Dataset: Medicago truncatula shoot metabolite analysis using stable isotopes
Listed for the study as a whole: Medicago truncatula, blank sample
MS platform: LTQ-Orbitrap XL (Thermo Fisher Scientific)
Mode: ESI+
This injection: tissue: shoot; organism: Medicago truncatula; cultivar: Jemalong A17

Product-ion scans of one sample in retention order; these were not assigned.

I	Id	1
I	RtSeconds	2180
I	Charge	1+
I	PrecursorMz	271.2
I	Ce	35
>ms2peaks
107.2 : 8.07
123.0 : 7.18
137.1 : 31.10
161.1 : 12.35
189.2 : 7.54
213.2 : 7.79
228.4 : 7.01
229.2 : 12.89
230.2 : 23.11
231.1 : 7.22
235.2 : 6.92
243.1 : 9.04
252.6 : 13.42
253.3 : 100.00
254.3 : 21.48
256.1 : 6.69
257.2 : 12.45
271.4 : 15.48
END

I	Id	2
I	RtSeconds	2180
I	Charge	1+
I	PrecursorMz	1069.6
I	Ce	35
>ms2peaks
374.7 : 5.02
496.0 : 32.15
586.4 : 31.15
650.5 : 50.15
743.7 : 35.60
772.1 : 19.53
776.6 : 26.34
785.6 : 14.04
789.5 : 9.67
902.7 : 14.76
907.7 : 4.10
977.5 : 26.37
985.6 : 18.88
999.5 : 7.34
1023.9 : 5.06
1026.5 : 100.00
1027.9 : 29.71
1052.6 : 31.88
END

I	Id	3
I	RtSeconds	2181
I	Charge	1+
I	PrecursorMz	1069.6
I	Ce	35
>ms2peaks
405.4 : 8.07
423.4 : 33.62
441.3 : 8.23
549.0 : 4.46
567.0 : 39.14
581.3 : 30.20
585.0 : 17.15
599.5 : 6.68
713.2 : 3.78
724.6 : 5.45
725.3 : 58.59
731.2 : 13.98
742.4 : 7.68
743.0 : 35.40
760.9 : 12.90
889.0 : 3.53
907.2 : 5.86
923.0 : 100.00
END

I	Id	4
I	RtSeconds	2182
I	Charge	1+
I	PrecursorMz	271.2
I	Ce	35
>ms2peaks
131.0 : 10.39
137.0 : 25.76
142.9 : 12.18
161.1 : 11.05
189.2 : 7.51
201.2 : 8.28
211.3 : 7.51
213.2 : 10.24
225.1 : 9.06
228.0 : 14.45
229.2 : 13.96
230.1 : 21.53
231.2 : 9.31
235.2 : 13.67
243.4 : 7.76
253.2 : 100.00
254.3 : 14.88
271.3 : 28.66
END

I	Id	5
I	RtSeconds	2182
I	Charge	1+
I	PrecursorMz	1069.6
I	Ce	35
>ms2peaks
349.3 : 26.05
726.2 : 8.99
732.2 : 13.65
760.3 : 33.18
788.0 : 52.20
819.5 : 5.73
839.6 : 11.52
868.2 : 25.34
968.9 : 7.29
983.8 : 15.20
985.7 : 15.50
996.1 : 94.24
1012.8 : 50.00
1026.9 : 16.80
1034.9 : 17.05
1052.2 : 100.00
1053.3 : 6.77
1055.9 : 44.48
END

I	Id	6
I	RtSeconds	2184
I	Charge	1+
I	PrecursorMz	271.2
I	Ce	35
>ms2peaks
137.0 : 15.50
161.2 : 6.49
171.0 : 6.08
175.2 : 7.60
197.1 : 6.25
211.4 : 8.71
213.2 : 10.86
215.3 : 7.15
217.4 : 9.30
225.2 : 7.93
229.3 : 17.91
230.2 : 17.41
239.3 : 6.83
243.2 : 15.58
253.1 : 100.00
254.2 : 16.41
256.2 : 15.42
271.3 : 19.19
END

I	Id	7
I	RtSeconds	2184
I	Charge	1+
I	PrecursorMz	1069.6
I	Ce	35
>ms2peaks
367.5 : 17.92
551.2 : 60.01
671.1 : 47.68
711.5 : 25.63
733.4 : 60.60
812.1 : 52.49
817.4 : 25.88
837.6 : 94.29
922.9 : 77.39
1016.6 : 29.61
1025.2 : 100.00
END

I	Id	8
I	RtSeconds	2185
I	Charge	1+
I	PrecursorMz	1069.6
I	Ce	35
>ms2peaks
408.9 : 16.65
421.9 : 39.11
533.3 : 33.18
536.7 : 27.86
582.6 : 24.07
600.6 : 35.86
673.6 : 20.84
828.2 : 9.47
857.4 : 42.41
889.5 : 47.00
927.1 : 51.17
929.6 : 28.69
941.5 : 35.11
996.8 : 100.00
1006.9 : 23.90
1022.8 : 21.42
1026.6 : 90.67
1035.9 : 93.60
END

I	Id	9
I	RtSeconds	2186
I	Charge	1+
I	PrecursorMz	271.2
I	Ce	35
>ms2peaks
137.1 : 16.28
155.2 : 11.34
161.0 : 9.11
171.0 : 8.01
189.2 : 7.09
201.2 : 15.62
211.1 : 13.33
215.3 : 6.40
219.4 : 5.97
225.2 : 8.79
228.3 : 19.51
229.3 : 9.21
230.1 : 21.46
235.3 : 11.26
241.1 : 13.66
243.1 : 14.70
253.1 : 100.00
271.4 : 42.04
END

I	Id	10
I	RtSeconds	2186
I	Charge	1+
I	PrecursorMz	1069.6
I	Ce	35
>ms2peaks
391.1 : 15.65
415.1 : 11.46
563.5 : 32.30
617.6 : 44.87
651.6 : 18.96
713.2 : 29.71
725.7 : 35.47
789.4 : 7.44
867.2 : 88.72
899.6 : 22.29
922.3 : 54.59
948.8 : 68.46
981.4 : 100.00
983.3 : 65.38
984.5 : 54.10
1025.2 : 57.18
1025.9 : 33.06
1051.4 : 96.44
END

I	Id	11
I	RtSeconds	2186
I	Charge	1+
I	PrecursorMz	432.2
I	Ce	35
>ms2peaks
263.2 : 3.09
265.2 : 2.37
267.1 : 4.04
281.1 : 9.48
369.3 : 6.14
387.2 : 100.00
END

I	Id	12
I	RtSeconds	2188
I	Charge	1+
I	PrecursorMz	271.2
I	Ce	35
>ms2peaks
109.2 : 6.42
137.2 : 14.00
148.2 : 6.31
159.2 : 6.11
161.1 : 5.95
175.2 : 12.62
193.2 : 8.50
213.3 : 5.81
214.7 : 5.61
230.3 : 18.59
231.1 : 13.76
243.3 : 6.04
247.8 : 8.45
253.3 : 100.00
254.3 : 25.10
256.3 : 16.85
259.6 : 6.16
271.3 : 14.39
END

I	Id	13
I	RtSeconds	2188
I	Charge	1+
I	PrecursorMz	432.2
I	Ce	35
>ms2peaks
263.2 : 2.72
267.1 : 5.36
281.1 : 8.63
369.2 : 6.67
387.1 : 100.00
END

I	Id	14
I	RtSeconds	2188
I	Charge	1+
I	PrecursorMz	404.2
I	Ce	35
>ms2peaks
387.1 : 100.00
END

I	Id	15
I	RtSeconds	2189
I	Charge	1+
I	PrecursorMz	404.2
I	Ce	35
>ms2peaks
387.1 : 100.00
END

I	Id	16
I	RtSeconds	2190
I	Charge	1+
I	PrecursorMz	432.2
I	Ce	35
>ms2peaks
263.1 : 3.02
265.3 : 2.15
267.1 : 3.69
281.1 : 9.50
369.2 : 6.49
387.2 : 100.00
END

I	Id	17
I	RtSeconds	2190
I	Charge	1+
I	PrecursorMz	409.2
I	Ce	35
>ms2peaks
237.6 : 2.51
245.3 : 4.75
289.3 : 100.00
290.4 : 6.83
317.5 : 2.06
319.4 : 12.37
321.1 : 2.11
326.0 : 2.57
339.6 : 2.06
349.3 : 2.17
352.5 : 2.84
358.4 : 9.59
363.3 : 4.68
379.2 : 15.20
390.5 : 8.97
391.3 : 3.85
END

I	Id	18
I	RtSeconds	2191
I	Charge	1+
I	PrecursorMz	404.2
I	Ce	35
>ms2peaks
387.1 : 100.00
END

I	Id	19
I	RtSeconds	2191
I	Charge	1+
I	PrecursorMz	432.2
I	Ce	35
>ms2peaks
263.2 : 3.72
267.1 : 4.60
281.1 : 8.37
369.4 : 6.85
387.2 : 100.00
END

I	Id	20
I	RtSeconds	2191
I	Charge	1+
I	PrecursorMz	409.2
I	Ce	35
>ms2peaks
237.3 : 2.46
285.3 : 2.78
289.2 : 100.00
290.3 : 5.40
295.0 : 2.13
303.5 : 2.71
319.2 : 11.63
335.6 : 2.03
348.2 : 6.85
349.6 : 7.30
358.4 : 18.23
363.0 : 2.85
368.5 : 2.20
379.2 : 14.14
385.1 : 2.29
390.5 : 6.19
391.3 : 6.14
END

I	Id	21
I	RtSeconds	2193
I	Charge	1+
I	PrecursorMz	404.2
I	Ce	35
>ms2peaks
387.0 : 100.00
END

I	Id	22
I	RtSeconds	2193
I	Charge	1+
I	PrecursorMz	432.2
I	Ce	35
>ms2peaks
263.1 : 3.73
267.1 : 4.52
281.2 : 9.95
369.3 : 6.24
387.2 : 100.00
END

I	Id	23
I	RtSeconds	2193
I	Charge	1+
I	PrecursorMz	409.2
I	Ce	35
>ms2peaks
229.3 : 2.77
289.2 : 100.00
319.3 : 2.26
348.5 : 3.89
349.4 : 4.04
358.4 : 6.75
379.4 : 7.42
390.4 : 3.07
391.3 : 4.51
END

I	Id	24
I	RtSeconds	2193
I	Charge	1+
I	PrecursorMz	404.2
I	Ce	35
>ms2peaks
387.3 : 18.30
388.2 : 100.00
END

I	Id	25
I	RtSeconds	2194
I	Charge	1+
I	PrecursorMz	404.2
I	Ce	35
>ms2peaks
387.1 : 100.00
END

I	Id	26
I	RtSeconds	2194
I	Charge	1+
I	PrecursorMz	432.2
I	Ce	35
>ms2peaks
263.1 : 2.75
267.2 : 4.68
281.2 : 9.24
369.2 : 6.65
387.2 : 100.00
END

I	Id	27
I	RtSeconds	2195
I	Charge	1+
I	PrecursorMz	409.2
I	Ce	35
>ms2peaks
245.1 : 3.86
289.2 : 100.00
290.1 : 2.08
319.3 : 3.23
348.3 : 5.05
349.4 : 3.69
358.3 : 5.07
379.4 : 4.19
390.5 : 3.05
391.3 : 5.17
END

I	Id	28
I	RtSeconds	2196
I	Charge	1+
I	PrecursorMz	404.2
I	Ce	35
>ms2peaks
387.0 : 100.00
END

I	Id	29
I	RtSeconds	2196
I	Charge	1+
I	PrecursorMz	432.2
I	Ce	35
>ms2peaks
263.0 : 3.00
265.2 : 2.38
267.2 : 4.50
281.2 : 10.02
369.3 : 6.88
387.2 : 100.00
END

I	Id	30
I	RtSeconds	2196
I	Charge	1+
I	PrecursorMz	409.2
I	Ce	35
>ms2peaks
251.2 : 5.29
289.3 : 100.00
290.2 : 5.87
317.5 : 3.41
319.5 : 2.98
349.2 : 3.89
351.2 : 2.16
358.1 : 8.95
379.4 : 15.94
390.6 : 6.06
391.4 : 6.30
END

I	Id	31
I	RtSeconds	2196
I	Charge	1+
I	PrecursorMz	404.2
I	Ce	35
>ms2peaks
341.3 : 2.17
347.4 : 3.66
359.3 : 2.32
370.4 : 2.61
386.6 : 3.43
388.0 : 100.00
396.0 : 5.20
END

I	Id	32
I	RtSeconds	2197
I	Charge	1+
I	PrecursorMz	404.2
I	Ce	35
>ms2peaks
387.1 : 100.00
END

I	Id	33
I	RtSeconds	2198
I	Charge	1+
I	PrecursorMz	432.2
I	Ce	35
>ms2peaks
263.1 : 3.26
267.1 : 4.98
281.2 : 9.03
369.2 : 6.12
387.1 : 100.00
END

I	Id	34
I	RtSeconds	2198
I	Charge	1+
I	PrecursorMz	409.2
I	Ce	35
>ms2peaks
229.2 : 6.81
237.3 : 2.59
253.4 : 2.78
277.5 : 2.63
289.3 : 100.00
290.3 : 2.25
296.2 : 3.27
317.2 : 2.86
319.4 : 4.46
335.4 : 2.24
348.6 : 5.83
349.3 : 6.69
351.5 : 2.53
358.3 : 7.70
379.4 : 11.09
380.3 : 3.56
390.8 : 11.06
391.5 : 3.52
END

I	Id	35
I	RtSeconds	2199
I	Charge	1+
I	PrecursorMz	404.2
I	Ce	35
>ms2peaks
387.1 : 100.00
END

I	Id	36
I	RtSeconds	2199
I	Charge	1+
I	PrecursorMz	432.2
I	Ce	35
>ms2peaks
263.2 : 3.40
267.0 : 5.08
281.2 : 10.33
369.3 : 8.49
387.1 : 100.00
END

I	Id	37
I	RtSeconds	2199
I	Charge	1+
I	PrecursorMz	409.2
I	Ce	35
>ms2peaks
145.1 : 2.28
169.1 : 2.40
229.2 : 7.85
238.0 : 2.59
289.2 : 100.00
290.2 : 2.74
317.3 : 3.09
319.4 : 4.15
349.3 : 5.74
351.1 : 2.06
352.3 : 5.37
358.2 : 3.52
378.6 : 2.82
379.3 : 8.42
385.5 : 3.38
390.5 : 12.76
391.5 : 10.47
END

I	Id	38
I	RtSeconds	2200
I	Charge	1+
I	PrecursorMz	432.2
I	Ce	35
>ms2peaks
263.2 : 2.94
267.1 : 5.45
281.1 : 9.55
369.2 : 7.34
387.1 : 100.00
388.2 : 15.38
END

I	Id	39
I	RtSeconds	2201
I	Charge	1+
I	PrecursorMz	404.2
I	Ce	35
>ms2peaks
387.1 : 100.00
END

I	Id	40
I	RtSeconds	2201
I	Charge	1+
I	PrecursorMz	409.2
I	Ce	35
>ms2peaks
205.3 : 4.09
237.3 : 2.76
269.3 : 8.47
289.2 : 100.00
317.4 : 5.12
319.4 : 10.49
325.0 : 2.99
335.9 : 2.96
336.6 : 2.95
338.5 : 4.29
348.6 : 5.33
349.3 : 4.46
351.4 : 3.22
358.4 : 3.23
373.4 : 3.77
379.2 : 7.23
390.5 : 13.01
391.4 : 9.32
END

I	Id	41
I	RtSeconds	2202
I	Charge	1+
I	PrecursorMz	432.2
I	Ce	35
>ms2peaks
263.2 : 3.19
265.1 : 2.59
267.0 : 4.92
281.1 : 10.76
369.2 : 6.83
387.2 : 100.00
388.2 : 19.30
END

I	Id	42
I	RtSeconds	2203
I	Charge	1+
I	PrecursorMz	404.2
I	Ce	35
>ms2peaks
341.3 : 2.50
387.1 : 100.00
END

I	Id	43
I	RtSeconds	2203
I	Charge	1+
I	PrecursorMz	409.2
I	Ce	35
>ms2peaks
201.3 : 4.45
237.1 : 11.88
244.8 : 5.32
269.3 : 6.02
270.2 : 5.62
275.1 : 4.53
289.2 : 100.00
309.5 : 5.84
311.4 : 6.27
317.3 : 11.85
319.3 : 11.53
349.4 : 13.04
351.3 : 12.59
373.5 : 4.93
378.6 : 6.15
379.3 : 11.37
390.3 : 36.43
391.4 : 36.72
END

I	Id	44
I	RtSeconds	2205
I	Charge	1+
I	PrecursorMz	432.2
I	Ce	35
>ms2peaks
263.1 : 2.87
267.2 : 3.59
281.2 : 8.60
369.3 : 7.57
387.2 : 100.00
END

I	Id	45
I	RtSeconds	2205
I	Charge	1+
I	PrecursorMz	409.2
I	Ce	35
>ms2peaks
169.1 : 6.20
237.4 : 6.38
270.3 : 6.29
289.2 : 100.00
295.1 : 12.26
309.4 : 9.91
312.5 : 6.29
317.3 : 10.52
319.3 : 28.74
335.4 : 7.75
337.2 : 8.63
349.3 : 17.07
351.3 : 21.33
363.2 : 7.83
366.6 : 5.64
379.3 : 11.19
390.5 : 49.78
391.4 : 44.51
END

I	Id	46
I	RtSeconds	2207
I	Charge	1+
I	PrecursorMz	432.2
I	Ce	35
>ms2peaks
263.1 : 3.06
267.1 : 3.11
281.1 : 8.31
369.2 : 8.78
387.1 : 100.00
END

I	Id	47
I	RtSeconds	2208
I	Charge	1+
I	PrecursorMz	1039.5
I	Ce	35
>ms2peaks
461.4 : 15.82
558.2 : 32.42
713.5 : 25.49
727.2 : 53.91
860.5 : 12.18
895.8 : 85.25
907.5 : 19.31
913.8 : 69.58
951.4 : 38.04
954.3 : 15.73
979.1 : 44.17
981.5 : 100.00
993.5 : 58.01
END

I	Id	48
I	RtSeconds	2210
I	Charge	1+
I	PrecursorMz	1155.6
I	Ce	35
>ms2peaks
485.6 : 55.22
568.9 : 22.01
663.1 : 27.20
803.5 : 40.23
826.0 : 28.12
861.2 : 42.36
875.6 : 17.81
991.5 : 68.75
993.3 : 36.28
1069.6 : 19.35
1074.6 : 22.29
1075.6 : 23.41
1092.5 : 100.00
1095.6 : 95.17
1098.5 : 38.35
1109.2 : 25.10
1111.0 : 41.36
1119.4 : 27.08
END

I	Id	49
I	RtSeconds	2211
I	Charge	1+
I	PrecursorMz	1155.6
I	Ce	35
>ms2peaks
498.2 : 33.23
604.6 : 32.20
659.2 : 21.56
793.7 : 32.23
916.4 : 34.28
942.7 : 18.79
949.3 : 21.00
984.3 : 23.51
991.4 : 30.35
1025.8 : 46.17
1070.6 : 44.97
1074.3 : 78.03
1091.6 : 31.30
1092.6 : 69.09
1095.4 : 100.00
1096.0 : 52.34
1109.0 : 22.40
1111.4 : 68.31
END

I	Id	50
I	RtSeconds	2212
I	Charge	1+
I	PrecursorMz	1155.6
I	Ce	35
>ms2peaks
441.6 : 28.30
509.7 : 27.59
556.7 : 32.71
557.9 : 51.81
715.1 : 31.23
734.0 : 37.16
824.8 : 32.23
834.6 : 39.21
884.0 : 60.89
925.0 : 30.27
992.4 : 43.36
1070.9 : 63.38
1075.2 : 79.93
1093.3 : 100.00
1095.5 : 26.37
1103.2 : 98.19
1110.6 : 28.05
1112.4 : 80.66
END

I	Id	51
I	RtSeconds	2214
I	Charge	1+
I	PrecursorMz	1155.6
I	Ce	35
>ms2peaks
405.5 : 17.59
423.4 : 56.59
441.3 : 16.25
567.0 : 34.13
581.4 : 36.77
584.4 : 14.42
585.2 : 56.05
725.3 : 64.79
742.9 : 55.27
761.1 : 10.64
799.2 : 100.00
817.0 : 78.47
922.8 : 19.30
974.9 : 38.67
993.0 : 42.43
1107.3 : 10.48
1119.0 : 8.83
1137.0 : 8.49
END

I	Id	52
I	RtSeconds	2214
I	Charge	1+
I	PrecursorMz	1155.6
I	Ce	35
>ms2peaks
413.3 : 42.11
437.7 : 49.02
709.7 : 29.74
794.6 : 100.00
843.8 : 50.88
966.5 : 30.03
979.0 : 61.04
992.6 : 32.42
1001.0 : 37.33
1028.4 : 67.72
1045.7 : 58.40
1075.3 : 31.01
1079.0 : 36.50
1092.6 : 53.66
1096.7 : 88.87
1102.6 : 32.91
1109.1 : 31.30
1110.5 : 43.85
END

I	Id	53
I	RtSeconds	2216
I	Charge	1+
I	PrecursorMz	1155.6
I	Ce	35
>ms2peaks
405.4 : 12.54
423.5 : 44.12
441.3 : 14.33
567.1 : 34.33
581.4 : 37.16
584.5 : 15.01
585.2 : 40.80
725.1 : 62.55
742.4 : 11.20
743.1 : 40.99
760.8 : 15.03
799.3 : 100.00
817.1 : 79.25
923.1 : 23.86
974.2 : 8.00
975.2 : 39.94
993.1 : 47.90
1107.5 : 8.53
END

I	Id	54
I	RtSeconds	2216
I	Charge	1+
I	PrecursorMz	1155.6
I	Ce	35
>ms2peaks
769.4 : 36.62
835.6 : 29.00
844.3 : 25.66
924.5 : 32.13
973.4 : 32.96
992.5 : 19.78
994.4 : 29.83
1009.7 : 30.52
1024.6 : 29.76
1088.7 : 28.96
1091.6 : 24.46
1096.7 : 33.40
1105.9 : 24.82
1110.5 : 100.00
1112.5 : 63.82
1137.6 : 14.60
END

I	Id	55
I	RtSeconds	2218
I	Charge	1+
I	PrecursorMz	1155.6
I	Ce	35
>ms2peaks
405.5 : 15.89
423.4 : 52.59
441.4 : 12.43
567.0 : 43.12
581.3 : 45.04
584.4 : 7.57
585.1 : 52.73
599.4 : 11.16
724.5 : 8.17
725.2 : 74.12
743.0 : 43.14
761.1 : 9.39
799.2 : 100.00
817.1 : 75.44
923.0 : 39.72
975.1 : 32.64
978.9 : 8.92
993.0 : 37.55
END

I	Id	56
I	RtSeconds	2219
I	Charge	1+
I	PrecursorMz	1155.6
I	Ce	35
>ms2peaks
533.1 : 24.72
558.5 : 25.81
650.3 : 31.98
666.4 : 28.86
677.0 : 35.03
691.3 : 29.39
904.6 : 58.01
991.8 : 28.54
992.8 : 41.87
1010.1 : 29.25
1074.8 : 34.06
1093.3 : 65.72
1096.2 : 100.00
1097.0 : 23.38
1097.9 : 21.91
1099.0 : 43.33
1103.7 : 45.02
1112.2 : 47.90
END

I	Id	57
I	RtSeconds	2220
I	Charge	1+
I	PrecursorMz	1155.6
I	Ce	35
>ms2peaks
508.0 : 25.42
553.9 : 26.29
621.8 : 57.32
743.6 : 26.22
766.8 : 30.15
778.4 : 26.42
813.5 : 67.63
932.7 : 59.52
989.4 : 39.18
992.7 : 26.29
995.5 : 22.72
1008.7 : 49.10
1032.2 : 39.21
1033.1 : 65.77
1094.1 : 51.76
1097.6 : 77.78
1113.9 : 58.54
1124.9 : 100.00
END

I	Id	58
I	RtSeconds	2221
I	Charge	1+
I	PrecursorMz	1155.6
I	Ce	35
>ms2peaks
405.5 : 20.21
423.4 : 66.06
441.3 : 23.45
567.1 : 55.91
581.4 : 58.15
585.1 : 65.43
599.3 : 12.55
725.2 : 94.24
742.4 : 11.59
743.0 : 48.05
761.1 : 15.88
799.3 : 100.00
817.1 : 72.22
922.6 : 10.54
923.2 : 61.13
975.2 : 30.81
979.0 : 11.69
992.9 : 37.48
END

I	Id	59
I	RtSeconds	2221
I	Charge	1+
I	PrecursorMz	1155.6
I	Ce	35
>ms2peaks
561.1 : 35.11
563.4 : 68.07
590.1 : 46.78
593.9 : 86.23
600.2 : 30.03
725.1 : 31.88
813.2 : 46.26
826.5 : 54.49
837.0 : 62.89
879.4 : 39.87
1012.7 : 53.47
1092.8 : 100.00
1095.8 : 42.04
1096.5 : 43.60
1111.7 : 37.04
1118.6 : 69.04
1124.1 : 50.44
1138.7 : 38.87
END

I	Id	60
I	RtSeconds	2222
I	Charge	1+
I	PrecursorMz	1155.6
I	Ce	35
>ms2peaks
619.2 : 21.90
703.4 : 4.75
715.9 : 12.27
808.7 : 34.01
954.4 : 31.57
1030.8 : 4.00
1072.0 : 4.75
1079.6 : 21.24
1094.0 : 15.62
1094.7 : 13.73
1096.5 : 17.37
1113.5 : 100.00
1120.7 : 36.16
1139.3 : 48.36
END

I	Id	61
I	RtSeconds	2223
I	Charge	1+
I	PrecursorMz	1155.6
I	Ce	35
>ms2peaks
405.5 : 16.98
423.4 : 64.11
441.2 : 19.65
567.0 : 58.20
581.4 : 51.86
585.1 : 70.31
599.3 : 16.09
725.1 : 100.00
742.4 : 14.15
743.2 : 40.19
760.8 : 14.79
798.7 : 14.51
799.3 : 83.74
816.6 : 15.87
817.2 : 66.06
923.1 : 96.73
975.0 : 30.71
993.1 : 21.08
END

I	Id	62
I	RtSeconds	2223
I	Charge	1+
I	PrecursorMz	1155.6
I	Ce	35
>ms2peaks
415.1 : 18.08
423.5 : 36.08
549.4 : 18.15
566.9 : 23.78
581.3 : 30.57
585.2 : 31.79
611.7 : 27.20
704.3 : 33.25
725.1 : 33.28
761.0 : 16.64
799.2 : 22.23
923.0 : 56.74
992.0 : 29.83
1022.1 : 13.61
1092.5 : 34.40
1095.5 : 100.00
1109.2 : 27.47
1137.7 : 14.40
END

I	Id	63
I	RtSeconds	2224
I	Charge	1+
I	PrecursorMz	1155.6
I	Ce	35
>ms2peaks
405.4 : 35.55
629.6 : 27.20
781.2 : 79.98
836.3 : 26.93
870.2 : 16.85
896.9 : 28.34
959.3 : 39.60
973.3 : 26.61
988.0 : 32.20
993.9 : 40.55
1007.4 : 34.79
1014.0 : 100.00
1036.2 : 17.52
1051.0 : 59.18
1053.4 : 23.00
1094.4 : 39.06
1097.2 : 34.52
1139.1 : 38.38
END

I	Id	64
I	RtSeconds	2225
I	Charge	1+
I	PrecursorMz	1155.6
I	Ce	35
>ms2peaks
405.4 : 15.32
423.4 : 68.16
441.2 : 20.45
566.9 : 54.25
581.3 : 61.62
585.0 : 55.76
599.2 : 10.55
725.1 : 84.23
743.1 : 41.92
761.2 : 11.74
798.6 : 14.70
799.3 : 95.17
817.1 : 100.00
922.6 : 23.93
923.3 : 72.22
975.2 : 24.07
992.6 : 17.86
993.2 : 13.00
END

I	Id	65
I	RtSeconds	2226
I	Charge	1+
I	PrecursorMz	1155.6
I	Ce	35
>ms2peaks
423.5 : 95.31
509.6 : 21.69
566.9 : 38.60
581.3 : 38.16
584.7 : 61.33
724.9 : 39.18
742.9 : 46.17
799.1 : 34.59
816.7 : 26.90
922.8 : 40.97
974.7 : 29.59
991.6 : 53.61
992.3 : 43.95
993.5 : 31.13
1012.6 : 92.24
1074.6 : 41.41
1095.4 : 27.83
1137.0 : 100.00
END

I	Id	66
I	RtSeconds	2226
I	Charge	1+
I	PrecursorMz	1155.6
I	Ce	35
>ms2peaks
327.4 : 18.36
670.5 : 11.54
742.8 : 22.79
800.3 : 31.96
807.4 : 12.96
808.6 : 12.25
993.5 : 11.86
995.7 : 22.35
1012.5 : 10.06
1013.7 : 100.00
1035.3 : 31.86
1046.9 : 10.79
1053.7 : 50.83
1057.1 : 22.78
1057.7 : 20.56
1094.2 : 69.38
1097.4 : 34.33
1100.0 : 26.88
END

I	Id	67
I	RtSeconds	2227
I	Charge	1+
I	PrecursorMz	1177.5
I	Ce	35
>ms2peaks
361.2 : 2.32
373.2 : 3.91
417.2 : 4.24
457.3 : 2.01
487.4 : 4.32
531.2 : 4.61
549.1 : 11.63
575.2 : 4.32
593.3 : 29.93
783.5 : 3.96
945.5 : 56.93
1091.6 : 5.41
1133.5 : 100.00
END

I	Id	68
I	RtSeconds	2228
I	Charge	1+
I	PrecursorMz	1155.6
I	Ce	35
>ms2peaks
405.5 : 15.04
423.3 : 64.99
441.4 : 15.77
567.1 : 38.67
581.3 : 45.65
585.0 : 60.64
599.3 : 12.84
725.1 : 77.29
742.5 : 9.16
743.1 : 34.84
760.7 : 10.18
798.6 : 8.83
799.2 : 100.00
817.0 : 75.59
922.5 : 8.19
923.1 : 89.99
975.1 : 28.20
993.1 : 22.96
END

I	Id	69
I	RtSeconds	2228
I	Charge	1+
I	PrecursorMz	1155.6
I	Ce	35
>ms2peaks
405.4 : 21.04
423.3 : 35.55
566.8 : 35.52
581.4 : 61.87
585.0 : 53.22
599.3 : 45.34
725.1 : 100.00
799.2 : 96.97
817.1 : 29.93
922.9 : 92.82
975.1 : 22.39
993.1 : 73.24
1011.6 : 31.96
1012.8 : 21.91
1056.6 : 20.64
1095.9 : 21.17
1111.5 : 30.03
1138.7 : 27.81
END

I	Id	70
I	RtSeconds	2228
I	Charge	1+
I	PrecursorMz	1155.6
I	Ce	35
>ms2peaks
509.5 : 44.12
674.7 : 14.51
726.4 : 100.00
744.8 : 42.63
745.5 : 49.22
758.4 : 12.21
784.7 : 33.57
849.3 : 17.48
925.2 : 33.35
967.6 : 15.34
1012.7 : 62.89
1013.8 : 79.69
1027.3 : 56.79
1072.6 : 61.28
1095.4 : 10.83
1137.4 : 42.60
END

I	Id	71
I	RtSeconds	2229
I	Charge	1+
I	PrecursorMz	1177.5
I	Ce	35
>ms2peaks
361.2 : 2.17
373.2 : 3.04
417.2 : 4.60
457.3 : 2.05
487.2 : 3.07
531.2 : 2.43
549.2 : 9.84
575.2 : 4.07
593.3 : 24.07
783.5 : 4.24
945.5 : 49.34
1091.6 : 4.38
1133.5 : 100.00
END

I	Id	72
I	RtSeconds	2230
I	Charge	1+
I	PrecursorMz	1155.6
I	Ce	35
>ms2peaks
405.3 : 15.80
423.3 : 72.61
441.3 : 23.36
567.0 : 42.63
581.5 : 50.59
584.5 : 18.29
585.2 : 53.08
599.2 : 14.86
725.1 : 94.14
742.3 : 16.04
743.0 : 50.54
761.1 : 11.11
798.8 : 24.29
799.4 : 100.00
817.1 : 85.45
923.2 : 91.36
975.3 : 25.85
993.0 : 29.57
END

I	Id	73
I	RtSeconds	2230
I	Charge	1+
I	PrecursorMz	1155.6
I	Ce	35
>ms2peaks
423.3 : 66.02
566.9 : 25.81
581.5 : 22.66
584.7 : 27.73
585.3 : 60.30
725.2 : 73.63
799.1 : 100.00
816.8 : 43.95
817.7 : 22.00
853.1 : 21.04
923.1 : 85.60
975.3 : 37.62
993.0 : 68.99
1009.4 : 28.20
1012.7 : 52.44
1052.5 : 36.79
1093.5 : 37.21
1096.7 : 23.46
END

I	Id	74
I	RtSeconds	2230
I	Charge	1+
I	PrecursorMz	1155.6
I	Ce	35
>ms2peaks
434.1 : 18.13
481.1 : 7.75
907.0 : 73.54
925.5 : 9.24
967.7 : 7.26
995.1 : 18.13
1013.8 : 100.00
1097.7 : 41.72
1106.5 : 26.00
1138.9 : 10.92
END
